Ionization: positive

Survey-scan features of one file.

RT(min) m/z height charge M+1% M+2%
17.26 610.583 1.0e2 - - -
17.27 421.307 9.0e1 - - -
17.29 634.571 1.0e2 - - -
17.30 775.478 9.9e1 - - -
17.30 664.622 9.0e1 - - -
17.31 610.570 9.6e1 - - -
17.31 666.613 9.2e1 - - -
17.31 576.507 8.5e1 - - -
17.32 621.392 4.0e2 1 40 -
17.33 622.579 1.2e2 - - -
17.34 568.543 8.8e1 - - -
17.37 676.615 9.6e1 - - -
17.37 674.600 8.4e1 - - -
17.38 664.612 8.8e1 - - -
17.39 644.546 9.0e1 - - -
17.39 606.549 1.2e2 - - -
17.39 646.576 1.0e2 - - -
17.39 632.556 9.1e1 - - -
17.39 618.538 8.9e1 - - -
17.40 590.519 9.7e1 - - -
17.40 596.572 9.0e1 - - -
17.40 616.520 8.7e1 - - -
17.41 622.398 1.4e2 - - -
17.41 648.593 1.1e2 1 59 -
17.41 623.579 9.0e1 - - -
17.41 582.552 8.4e1 - - -
17.42 636.595 1.1e2 - - -
17.44 797.456 1.2e3 1 49 15
17.44 792.504 1.4e2 1 64 -
17.44 865.445 9.6e1 - - -
17.45 821.476 2.7e2 1 51 -
17.45 771.409 1.4e2 - - -
17.45 731.386 1.1e2 - - -
17.45 610.580 9.9e1 - - -
17.45 691.355 8.5e1 - - -
17.46 594.557 1.1e2 - - -
17.47 692.628 8.4e1 - - -
17.48 604.535 1.0e2 - - -
17.49 632.561 1.0e2 - - -
17.50 650.605 9.9e1 - - -
17.50 610.571 1.1e2 - - -
17.50 660.584 1.0e2 - - -
17.50 590.526 8.9e1 - - -
17.52 634.577 1.1e2 1 65 -
17.52 596.563 9.2e1 - - -
17.53 580.538 9.9e1 - - -
17.53 690.625 8.5e1 - - -
17.53 664.623 8.4e1 - - -
17.54 646.576 9.2e1 - - -
17.54 590.517 8.9e1 - - -
17.55 620.567 1.1e2 - - -
17.55 564.510 9.1e1 - - -
17.56 620.562 1.3e2 - - -
17.56 582.551 9.0e1 - - -
17.57 429.354 8.4e1 - - -
17.61 144.983 3.5e2 - - -
17.61 146.982 1.8e2 - - -
17.61 103.962 1.2e2 - - -
17.61 648.592 9.3e1 - - -
17.67 498.872 1.6e2 - - -
17.67 838.779 1.3e2 - - -
17.67 1110.700 8.5e1 - - -
17.68 226.947 3.7e2 - - -
17.68 566.852 1.7e2 - - -
17.68 634.836 1.7e2 - - -
17.68 594.556 8.7e1 - - -
17.69 430.893 2.8e2 - - -
17.69 158.966 1.8e2 - - -
17.69 362.912 1.6e2 - - -
17.69 664.609 9.1e1 - - -
17.70 430.889 2.6e2 1 10 -
17.70 702.813 1.8e2 - - -
17.70 770.791 1.7e2 1 18 -
17.70 974.735 8.9e1 - - -
17.71 674.590 8.5e1 - - -
17.72 906.753 1.2e2 1 22 -
17.72 664.618 9.9e1 - - -
17.72 592.540 8.9e1 - - -
17.74 650.596 1.0e2 - - -
17.74 662.601 9.2e1 1 66 -
17.75 638.591 8.6e1 - - -
17.75 624.584 8.6e1 - - -
17.76 265.954 1.1e2 - - -
17.76 618.549 8.5e1 - - -
17.77 636.594 1.0e2 - - -
17.78 606.540 9.8e1 - - -
17.78 606.553 1.1e2 - - -
17.78 660.589 9.1e1 - - -
17.78 604.531 8.7e1 - - -
17.79 592.542 8.4e1 - - -
17.81 490.788 5.1e2 - - -
17.81 449.763 3.0e2 - - -
17.81 494.779 1.8e2 - - -
17.82 149.957 2.5e2 - - -
17.82 151.953 1.5e2 - - -
17.83 243.881 2.0e2 - - -
17.83 115.970 1.2e2 - - -
17.83 182.965 2.5e2 - - -
17.83 243.878 2.2e2 - - -
17.83 284.901 1.2e2 - - -
17.87 282.902 1.2e2 - - -
17.87 341.794 8.6e1 - - -
17.88 241.877 5.0e2 1 23 -
17.88 254.908 8.7e1 - - -
17.89 258.880 1.7e2 - - -
17.89 213.885 1.1e2 - - -
17.94 158.961 4.5e2 - - -
17.94 130.970 2.7e2 - - -
17.94 154.992 1.5e2 - - -
17.94 182.983 1.8e2 - - -
17.94 128.956 1.7e2 - - -
17.94 111.983 1.1e2 - - -
17.95 154.990 1.7e2 - - -
17.97 110.023 2.0e2 - - -
18.03 113.965 5.8e2 1 13 -
18.03 111.979 8.8e1 - - -
18.06 154.990 1.5e2 - - -
18.16 141.959 6.2e2 - - -
18.18 246.857 1.4e2 - - -
18.22 258.881 1.1e2 - - -
